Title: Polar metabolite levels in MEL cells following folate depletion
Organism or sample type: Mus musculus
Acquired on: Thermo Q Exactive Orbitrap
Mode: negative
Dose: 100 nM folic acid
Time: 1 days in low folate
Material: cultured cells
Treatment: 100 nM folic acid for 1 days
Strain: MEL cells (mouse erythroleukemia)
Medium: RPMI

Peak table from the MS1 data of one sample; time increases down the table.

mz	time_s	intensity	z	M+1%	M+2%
109.041	392	4.8e4	-	-	-
325.042	392	4.5e4	-	-	-
137.025	392	4.4e4	-	-	-
167.058	392	4.1e4	-	-	-
125.901	393	1.7e5	-	-	-
211.009	393	1.0e5	-	-	-
270.976	393	8.6e4	-	-	-
220.083	393	7.4e4	-	-	-
327.058	393	7.2e4	-	-	-
113.025	393	6.1e4	-	-	-
156.944	393	5.6e4	-	-	-
187.111	393	4.8e4	-	-	-
185.119	393	4.1e4	-	-	-
405.030	394	6.4e4	-	-	-
100.041	394	6.1e4	-	-	-
146.025	394	5.0e4	-	-	-
127.040	394	4.9e4	-	-	-
279.234	394	4.6e4	-	-	-
135.030	396	5.0e5	-	-	-
190.050	396	3.5e4	-	-	-
280.105	397	5.7e4	-	-	-
134.047	397	4.4e4	-	-	-
192.002	397	4.3e4	-	-	-
157.051	399	4.1e4	-	-	-
257.968	399	4.0e4	-	-	-
258.922	399	3.3e4	-	-	-
89.022	400	3.5e5	-	-	-
171.028	400	9.9e4	-	-	-
191.010	400	7.3e4	-	-	-
182.989	400	6.4e4	-	-	-
89.034	400	5.9e4	-	-	-
173.027	400	3.9e4	-	-	-
123.057	400	3.3e4	-	-	-
128.980	400	2.9e4	-	-	-
89.003	402	1.2e5	-	-	-
229.997	402	1.2e5	-	-	-
131.072	402	5.0e4	-	-	-
238.128	402	3.7e4	-	-	-
222.099	403	2.5e5	-	-	-
89.028	403	1.2e5	-	-	-
